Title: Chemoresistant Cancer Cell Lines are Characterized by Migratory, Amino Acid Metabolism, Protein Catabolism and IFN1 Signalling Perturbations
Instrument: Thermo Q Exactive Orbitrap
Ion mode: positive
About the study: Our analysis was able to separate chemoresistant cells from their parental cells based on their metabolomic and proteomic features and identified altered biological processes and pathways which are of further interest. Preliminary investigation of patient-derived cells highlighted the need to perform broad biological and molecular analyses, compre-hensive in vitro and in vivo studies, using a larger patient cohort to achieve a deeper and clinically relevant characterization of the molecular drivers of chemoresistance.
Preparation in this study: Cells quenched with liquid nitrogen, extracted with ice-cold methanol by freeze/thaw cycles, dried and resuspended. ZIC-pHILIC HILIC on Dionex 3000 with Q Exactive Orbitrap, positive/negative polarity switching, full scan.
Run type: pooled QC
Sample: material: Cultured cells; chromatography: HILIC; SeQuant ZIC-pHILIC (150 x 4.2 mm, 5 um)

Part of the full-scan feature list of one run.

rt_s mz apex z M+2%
898 552.8015 2.6e6 - -
898 480.8335 2.1e6 - -
898 438.8810 1.9e6 - -
898 499.0326 1.7e6 - -
898 602.9376 1.7e6 - -
898 616.9460 1.5e6 - -
898 130.0099 1.3e6 - -
898 600.7442 1.3e6 - -
898 534.9651 1.1e6 - -
898 147.9826 9.3e5 - -
899 147.0299 3.5e6 - -
899 487.0207 2.6e6 - -
899 542.7860 2.0e6 - -
899 371.1034 1.9e6 - -
899 426.8682 1.9e6 - -
899 544.9796 1.9e6 - -
899 110.0271 1.3e6 - -
899 277.9778 1.3e6 - -
899 310.9515 1.3e6 - -
899 299.9598 1.2e6 - -
899 482.8304 3.9e6 - -
899 554.7982 2.6e6 - -
899 540.7890 2.0e6 - -
899 417.0496 1.8e6 - -
899 511.9837 1.8e6 - -
899 604.9344 1.7e6 - -
899 598.7467 1.7e6 - -
899 353.1078 1.1e6 - -
899 178.0868 1.0e6 - -
899 203.0626 9.9e5 - -
899 149.0580 9.7e5 - -
899 88.0393 9.0e5 - -
899 602.7413 8.2e5 - -
899 146.1771 7.8e5 - -
900 151.0477 4.4e6 - -
900 424.8715 3.9e6 - -
900 154.0873 3.7e6 - -
900 429.0620 3.3e6 - -
900 484.8272 2.3e6 - -
900 213.0220 2.1e6 - -
900 337.1091 1.9e6 - -
900 242.0011 1.2e6 - -
900 431.0591 1.2e6 - -
900 696.5367 1.1e6 - -
900 538.7921 1.1e6 - -
900 532.9658 1.0e6 - -
900 116.0343 9.3e5 - -
901 152.0317 3.8e6 - -
901 130.0600 3.7e6 - -
901 220.0192 3.7e6 - -
901 130.0339 3.3e6 - -
901 359.0908 2.9e6 - -
901 130.0686 2.7e6 - -
901 372.0871 2.6e6 - -
901 555.9325 2.1e6 - -
901 569.9426 1.9e6 - -
901 452.0278 1.9e6 - -
901 546.9764 1.8e6 - -
901 573.0740 1.4e6 - -
901 499.9715 1.3e6 - -
901 136.0638 1.3e6 - -
901 394.0686 1.3e6 - -
901 477.0049 9.9e5 - -
901 592.9219 9.2e5 - -
901 328.9388 9.0e5 - -
901 454.0259 8.7e5 - -
902 147.0521 5.1e6 - -
902 132.0540 3.1e6 - -
902 509.9871 2.5e6 - -
902 147.0261 2.4e6 - -
902 497.9745 2.4e6 - -
902 130.0662 2.3e6 - -
902 130.0294 2.1e6 - -
902 131.0473 1.6e6 - -
902 475.0083 1.3e6 - -
902 673.8448 1.2e6 - -
902 613.8897 1.2e6 - -
902 147.1093 1.2e6 - -
902 154.0742 1.2e6 - -
902 477.3312 1.1e6 - -
902 614.7522 8.6e5 - -
902 390.9388 7.7e5 - -
903 147.0669 5.1e6 - -
903 360.0751 4.9e6 - -
903 440.0154 3.7e6 - -
903 567.9442 2.7e6 - -
903 338.0936 2.5e6 - -
903 557.9289 1.6e6 - -
903 442.0131 1.4e6 - -
903 148.0398 1.2e6 - -
903 131.0596 8.3e5 - -
904 383.0403 3.7e6 - -
904 361.0590 2.8e6 - -
904 462.9815 2.4e6 - -
904 507.7935 2.4e6 - -
904 270.9808 2.0e6 - -
904 405.0224 1.9e6 - -
904 253.9984 1.7e6 - -
904 615.8881 1.3e6 - -
904 550.1083 9.8e5 - -
